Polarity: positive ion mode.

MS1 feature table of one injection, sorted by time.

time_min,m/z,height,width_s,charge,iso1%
14.81,548.522,2.0e1,4,-,-
14.81,1082.886,1.5e1,4,-,-
14.81,595.605,1.4e1,4,-,-
14.81,1083.876,1.3e1,4,-,-
14.81,716.209,1.2e1,5,-,-
14.82,541.185,5.4e1,13,-,-
14.82,312.261,2.3e1,7,-,-
14.82,492.451,1.7e1,4,-,-
14.82,676.679,1.4e1,5,-,-
14.82,603.563,1.3e1,4,-,-
14.82,540.197,3.5e1,5,-,-
14.82,467.271,2.8e1,7,-,-
14.82,578.566,2.4e1,4,-,-
14.82,641.118,2.3e1,7,-,-
14.82,270.594,2.1e1,7,-,-
14.82,602.558,1.5e1,6,-,-
14.82,593.586,1.2e1,5,-,-
14.83,507.262,4.8e1,8,-,-
14.83,449.270,2.8e1,7,-,-
14.83,687.128,2.1e1,7,-,-
14.83,636.635,2.1e1,5,-,-
14.83,608.616,1.9e1,6,-,-
14.83,508.271,1.2e1,6,-,-
14.84,145.957,2.7e1,4,-,-
14.84,433.237,1.8e1,14,-,-
14.84,630.608,1.6e1,5,-,-
14.84,241.887,1.5e1,3,-,-
14.84,546.515,1.2e1,4,-,-
14.85,873.512,4.1e1,5,1,54
14.85,578.193,2.2e1,6,-,-
14.85,244.892,1.4e1,6,-,-
14.85,609.180,1.3e1,4,-,-
14.86,639.117,3.4e1,10,-,-
14.86,494.470,2.0e1,4,-,-
14.86,927.220,1.5e1,4,1,53
14.87,592.581,2.9e1,5,-,-
14.87,156.990,1.6e1,12,-,-
14.87,480.451,1.6e1,4,-,-
14.87,633.608,1.4e1,6,-,-
14.87,478.427,1.4e1,5,-,-
14.87,524.521,2.5e1,4,-,-
14.87,606.589,2.0e1,10,-,-
14.87,554.561,1.9e1,3,-,-
14.87,564.545,1.9e1,4,-,-
14.87,685.115,1.9e1,4,-,-
14.87,504.461,1.5e1,4,-,-
14.87,642.602,1.3e1,6,-,-
14.88,496.485,2.3e1,6,-,-
14.88,610.617,1.9e1,8,-,-
14.88,616.579,1.7e1,3,-,-
14.88,768.454,1.3e1,3,-,-
14.89,142.990,2.8e1,18,-,-
14.89,580.585,2.3e1,10,-,-
14.89,596.612,2.1e1,7,-,-
14.90,541.193,6.0e1,9,1,31
14.90,282.281,5.0e1,6,1,29
14.90,453.783,2.4e1,6,-,-
14.90,538.534,2.2e1,12,-,-
14.90,580.213,1.9e1,5,-,-
14.90,512.505,1.9e1,6,-,-
14.90,560.519,1.7e1,3,-,-
14.90,146.975,1.3e1,4,-,-
14.90,244.881,1.3e1,7,-,-
14.91,507.272,6.0e1,4,-,-
14.91,520.483,2.1e1,4,-,-
14.91,642.471,2.1e1,4,-,-
14.91,715.193,1.4e1,6,-,-
14.91,652.681,1.2e1,5,-,-
14.92,578.563,2.7e1,6,-,-
14.92,506.477,2.5e1,7,-,-
14.92,636.642,2.5e1,5,-,-
14.92,558.498,1.3e1,6,1,46
14.92,927.249,1.3e1,9,-,-
14.92,617.581,1.1e1,5,-,-
14.93,594.584,3.3e1,4,-,-
14.93,621.606,1.8e1,4,-,-
14.93,548.524,2.6e1,5,-,-
14.93,526.528,2.3e1,11,-,-
14.93,527.232,2.3e1,4,-,-
14.93,639.107,2.2e1,5,-,-
14.93,110.017,1.7e1,8,-,-
14.93,560.505,1.6e1,4,-,-
14.93,113.961,1.5e1,5,-,-
14.93,607.174,1.5e1,4,-,-
14.93,514.529,1.3e1,6,-,-
14.94,552.549,2.4e1,3,-,-
14.94,510.504,2.4e1,3,-,-
14.94,567.573,1.7e1,2,-,-
14.95,583.593,1.4e1,5,-,-
14.95,544.480,1.2e1,4,-,-
14.96,534.500,2.9e1,5,-,-
14.96,634.620,2.7e1,8,-,-
14.96,632.603,2.4e1,8,-,-
14.96,618.594,2.1e1,3,-,-
14.96,595.601,1.8e1,6,-,-
14.96,497.490,1.4e1,3,-,-
14.96,102.127,1.3e1,7,-,-
14.96,507.484,1.2e1,5,-,-
14.97,467.273,3.2e1,19,-,-
14.97,554.550,2.5e1,6,-,-
14.97,646.621,2.2e1,5,-,-
14.98,590.552,2.8e1,6,-,-
14.98,566.557,2.7e1,10,-,-
14.98,596.606,2.4e1,6,-,-
14.98,271.102,1.6e1,5,-,-
14.98,547.496,1.2e1,4,-,-
14.98,245.883,4.5e1,8,-,-
14.98,117.962,3.0e1,11,-,-
14.98,662.652,2.3e1,3,-,-
14.98,540.539,2.2e1,7,-,-
14.98,605.588,1.6e1,3,-,-
14.98,660.643,1.6e1,7,-,-
14.98,535.499,1.4e1,8,-,-
14.98,688.655,1.3e1,7,-,-
14.98,635.640,1.3e1,5,-,-
14.99,142.989,3.8e1,10,-,-
14.99,518.469,2.4e1,10,-,-
14.99,582.580,2.3e1,10,-,-
14.99,113.966,1.4e1,4,-,-
15.00,562.533,2.8e1,13,-,-
15.00,594.591,2.7e1,3,-,-
15.00,138.983,2.4e1,10,-,-
15.00,582.595,2.1e1,5,-,-
15.00,624.636,2.0e1,3,-,-
15.00,429.262,1.4e1,4,-,-
15.00,780.545,1.3e1,4,-,-
15.01,578.570,2.9e1,3,1,48
15.01,498.506,1.7e1,3,-,-
15.01,101.963,1.6e1,3,-,-
15.01,672.631,1.6e1,11,-,-
15.01,716.197,1.2e1,3,-,-
15.02,534.507,2.8e1,7,-,-
15.02,616.578,2.1e1,4,-,-
15.02,650.647,2.1e1,6,-,-
15.02,625.640,1.7e1,5,-,-
15.02,652.679,1.7e1,4,-,-
15.02,124.963,1.6e1,4,-,-
15.03,337.169,4.3e1,4,-,-
15.03,634.630,2.3e1,4,-,-
15.03,466.267,2.3e1,3,-,-
15.03,579.561,1.6e1,4,-,-
15.03,137.967,1.6e1,4,-,-
15.04,223.986,3.4e1,4,-,-
15.04,508.487,3.4e1,22,-,-
15.04,103.956,1.6e1,4,-,-
15.04,577.545,1.5e1,5,-,-
15.04,690.689,1.2e1,6,-,-
15.04,337.162,4.0e1,5,-,-
15.04,286.909,2.3e1,11,-,-
15.04,639.121,2.0e1,5,-,-
15.04,146.986,1.6e1,4,-,-
15.04,563.536,1.6e1,9,-,-
15.04,706.706,1.4e1,3,-,-
15.04,558.497,1.4e1,6,-,-
15.04,282.285,1.3e1,4,-,-
15.05,492.455,2.1e1,10,-,-
15.05,494.816,1.9e1,5,-,-
15.05,468.455,1.7e1,7,-,-
15.05,628.573,1.4e1,4,-,-
15.05,691.448,1.4e1,3,-,-
15.06,595.590,2.0e1,4,-,-
15.06,539.538,1.5e1,8,-,-
15.06,587.539,1.3e1,4,-,-
15.06,247.882,1.2e1,5,-,-
15.06,102.508,1.2e1,4,-,-
15.07,594.602,3.6e1,3,-,-
15.07,564.544,3.1e1,9,-,-
15.07,607.598,1.7e1,4,-,-
15.07,112.088,1.6e1,5,-,-
15.07,137.964,1.5e1,12,-,-
15.07,470.473,1.3e1,4,-,-
15.07,542.561,1.2e1,4,-,-
15.07,679.674,1.2e1,5,-,-
15.08,543.203,3.7e1,8,-,-
15.08,620.607,3.4e1,9,-,-
15.08,546.498,2.9e1,13,-,-
15.08,736.467,2.8e1,7,-,-
15.08,562.524,2.7e1,6,-,-
15.08,482.468,1.9e1,6,-,-
15.08,700.662,1.4e1,5,-,-
15.08,675.670,1.4e1,4,-,-
15.08,125.973,1.3e1,3,-,-
15.08,513.530,1.2e1,3,-,-
15.09,447.254,5.1e1,4,-,-
15.09,559.379,2.8e1,4,-,-
15.09,648.631,2.4e1,6,-,-
15.09,286.914,2.4e1,5,-,-
15.09,244.889,2.1e1,9,-,-
15.09,637.645,1.5e1,5,-,-
15.09,581.590,1.5e1,6,-,-
15.09,282.275,1.3e1,2,-,-
15.09,302.974,2.9e1,10,-,-
15.09,603.406,2.6e1,5,-,-
15.09,114.015,2.6e1,9,-,-
15.09,604.578,2.6e1,6,-,-
15.09,540.549,2.4e1,9,-,-
15.09,167.988,2.3e1,9,-,-
15.09,506.252,2.2e1,3,-,-
15.09,676.676,1.6e1,8,-,-
15.09,633.603,1.5e1,6,-,-
15.09,183.961,1.3e1,4,-,-
15.09,641.121,1.3e1,4,-,-
15.09,102.132,1.2e1,6,-,-
15.10,534.498,4.5e1,5,-,-
15.10,494.809,2.7e1,8,-,-
15.10,565.551,1.9e1,3,-,-
15.10,113.516,1.4e1,11,-,-
15.11,284.910,4.5e1,18,-,-
15.11,138.979,4.0e1,19,-,-
15.11,485.284,2.5e1,8,-,-
15.11,603.574,1.8e1,3,-,-
15.11,466.435,1.8e1,5,-,-
15.11,702.688,1.7e1,5,-,-
15.11,692.690,1.4e1,3,-,-
15.11,124.966,1.3e1,7,-,-
15.12,522.493,4.1e1,7,-,-
15.12,552.544,3.6e1,11,-,-
15.12,532.479,2.3e1,6,-,-
15.12,642.580,2.1e1,4,-,-
15.12,635.635,2.1e1,7,-,-
15.12,512.514,2.0e1,4,-,-
15.12,715.195,1.8e1,6,-,-
15.13,592.574,3.7e1,11,-,-
15.13,590.556,3.0e1,5,-,-
15.13,117.960,2.7e1,10,-,-
15.13,975.562,2.0e1,8,-,-
15.13,188.975,1.4e1,3,-,-
15.13,689.662,1.3e1,4,-,-
15.13,691.450,1.3e1,3,-,-
15.14,538.527,3.5e1,5,1,53
15.14,596.602,3.3e1,5,-,-
15.14,496.482,3.2e1,4,-,-
15.14,100.958,3.0e1,14,-,-
15.14,110.019,2.6e1,16,-,-
15.14,595.604,2.2e1,3,-,-
15.14,591.564,2.0e1,4,-,-
15.14,572.522,1.8e1,3,-,-
15.15,594.591,3.7e1,10,-,-
15.15,576.538,2.9e1,3,-,-
15.15,114.018,2.6e1,2,-,-
15.15,620.597,2.5e1,5,-,-
15.15,602.559,2.3e1,5,-,-
15.15,579.570,2.2e1,5,-,-
15.15,644.606,2.1e1,4,-,-
15.15,522.501,3.4e1,16,-,-
15.15,554.433,3.2e1,7,-,-
15.15,632.612,2.5e1,12,-,-
15.15,558.495,2.0e1,5,-,-
15.16,566.565,4.3e1,4,-,-
15.16,636.644,3.6e1,5,-,-
15.16,554.423,2.8e1,7,-,-
15.16,468.453,2.3e1,5,-,-
15.16,413.275,2.1e1,12,-,-
15.16,617.581,2.0e1,4,-,-
15.17,223.988,4.3e1,31,-,-
15.17,453.777,3.9e1,8,-,-
15.17,101.009,3.7e1,35,-,-
15.17,650.655,3.7e1,18,-,-
15.17,646.626,3.0e1,5,-,-
15.17,542.572,1.4e1,3,-,-
15.17,615.567,1.3e1,6,-,-
15.18,648.633,3.4e1,7,-,-
15.18,114.015,3.0e1,15,-,-
15.18,645.612,2.0e1,5,-,-
15.18,535.497,1.5e1,4,-,-
15.18,647.638,1.3e1,3,-,-
15.19,574.530,3.0e1,10,1,52
15.19,496.490,2.9e1,3,-,-
15.19,704.690,1.3e1,3,-,-
15.19,513.520,1.2e1,7,-,-
15.20,101.507,4.8e1,38,-,-
15.20,634.626,3.5e1,15,-,-
15.20,623.626,1.7e1,5,-,-
15.20,675.666,1.3e1,3,-,-
15.20,606.595,4.1e1,16,-,-
15.20,538.535,3.9e1,4,-,-
15.20,562.524,3.4e1,5,-,-
15.20,510.501,3.2e1,8,-,-
15.20,602.563,2.6e1,6,-,-
15.20,652.664,2.5e1,4,-,-
15.20,518.475,1.9e1,9,-,-
15.20,603.425,1.8e1,4,-,-
15.20,614.563,1.8e1,6,-,-
15.20,258.905,1.6e1,7,-,-
15.20,102.090,1.3e1,7,-,-
15.21,608.609,4.5e1,13,-,-
15.21,580.574,3.8e1,9,-,-
15.21,508.494,3.4e1,5,-,-
15.21,638.649,2.6e1,9,-,-
15.21,649.636,1.9e1,7,-,-
15.21,113.964,1.8e1,11,-,-
15.21,598.628,1.6e1,9,-,-
15.21,484.478,1.4e1,5,-,-
15.21,102.127,1.3e1,6,-,-
15.22,617.410,3.0e1,4,-,-
15.22,662.650,2.8e1,11,-,-
15.22,542.213,2.3e1,5,-,-
15.22,498.501,2.1e1,3,-,-
15.22,577.552,2.1e1,6,-,-
15.22,101.965,2.0e1,4,-,-
15.22,657.608,1.7e1,3,-,-
15.23,142.992,4.5e1,28,-,-
15.23,146.981,2.5e1,19,-,-
15.24,515.354,5.8e1,6,-,-
15.24,165.992,5.7e1,27,-,-
15.24,142.989,4.1e1,8,-,-
15.24,244.882,1.9e1,4,-,-
15.24,229.142,1.8e1,5,-,-
15.24,495.458,1.4e1,6,-,-
15.25,543.200,3.5e1,12,-,-
15.25,534.508,3.2e1,3,-,-
15.25,505.257,3.1e1,4,-,-
15.25,167.988,2.4e1,7,-,-
15.25,537.525,1.8e1,4,-,-
15.25,686.643,1.5e1,8,-,-
15.25,780.538,1.2e1,5,-,-
15.26,576.548,5.0e1,14,-,-
15.26,245.882,3.6e1,4,-,-
15.26,540.545,3.2e1,8,1,54
15.26,632.610,2.9e1,5,-,-
15.26,302.974,2.5e1,5,-,-
15.26,652.652,2.2e1,5,-,-
15.26,156.991,1.9e1,4,-,-
15.26,549.526,1.7e1,9,-,-
15.26,633.434,1.5e1,4,-,-
15.26,606.598,3.5e1,5,-,-
15.26,582.588,3.1e1,8,-,-
15.26,551.532,2.5e1,6,-,-
15.26,609.183,1.7e1,4,-,-
15.27,536.517,5.0e1,23,-,-
15.27,676.663,2.9e1,4,-,-
15.27,692.718,1.8e1,4,-,-
15.28,522.501,3.8e1,7,-,-
15.28,630.593,2.9e1,13,-,-
15.28,603.560,2.5e1,5,-,-
15.28,829.503,2.1e1,3,-,-
15.28,112.085,1.6e1,7,-,-
15.28,137.971,1.4e1,6,-,-
15.29,550.532,4.6e1,25,-,-
15.29,660.642,2.9e1,12,-,-
15.29,644.608,2.5e1,5,-,-
15.29,635.626,2.3e1,8,-,-
15.29,637.650,2.1e1,4,-,-
15.29,631.593,2.0e1,7,-,-
15.29,633.613,2.0e1,3,-,-
15.29,547.499,1.8e1,11,-,-
15.30,566.558,4.7e1,8,-,-
15.30,548.508,4.5e1,5,-,-
15.30,568.581,3.5e1,8,-,-
15.30,553.553,2.2e1,5,-,-
15.30,484.488,1.7e1,5,-,-
15.31,100.011,6.1e1,44,-,-
15.31,596.610,3.6e1,8,-,-
15.31,616.569,2.9e1,8,-,-
15.31,510.410,1.8e1,2,-,-
15.31,544.482,1.4e1,4,-,-
15.31,125.974,1.4e1,7,-,-
15.31,524.517,4.6e1,15,1,42
15.31,589.237,3.5e1,5,-,-
15.31,546.495,3.5e1,13,-,-
15.31,608.599,3.4e1,5,-,-
15.31,602.565,3.1e1,6,-,-
15.31,718.702,1.6e1,8,-,-
15.31,603.394,1.6e1,4,-,-
15.31,480.450,1.5e1,3,-,-
15.31,137.965,1.2e1,9,-,-
15.32,646.619,3.3e1,4,-,-
15.32,520.485,3.2e1,23,1,41
15.32,574.539,3.0e1,3,-,-
15.32,607.596,2.7e1,5,-,-
15.32,666.682,2.4e1,4,-,-
15.32,563.531,2.4e1,9,-,-
15.32,595.598,2.3e1,9,-,-
15.32,702.689,2.0e1,6,-,-
15.32,591.570,2.0e1,5,-,-
15.32,485.286,1.9e1,12,-,-
15.32,639.657,1.6e1,3,-,-
15.32,483.469,1.2e1,4,-,-
15.33,508.270,6.1e1,20,-,-
15.33,550.525,4.8e1,4,-,-
15.33,538.527,4.7e1,8,-,-
15.33,580.581,4.3e1,7,-,-
15.33,314.275,2.8e1,5,-,-
15.33,156.994,2.3e1,3,-,-
15.33,704.674,2.1e1,10,-,-
15.33,472.341,2.0e1,5,-,-
15.33,927.242,1.8e1,12,-,-
15.33,185.991,1.3e1,3,-,-
15.34,245.880,4.2e1,7,-,-
15.34,582.604,3.3e1,4,-,-
15.34,100.960,2.6e1,8,-,-
15.34,670.608,2.2e1,2,-,-
15.34,715.182,2.0e1,11,-,-
15.34,689.683,1.4e1,5,-,-
15.35,145.957,5.6e1,27,-,-
15.35,529.252,4.6e1,22,-,-
15.35,453.785,4.6e1,8,-,-
15.35,548.519,4.3e1,15,-,-
15.35,496.485,4.1e1,13,-,-
15.35,618.594,3.3e1,23,-,-
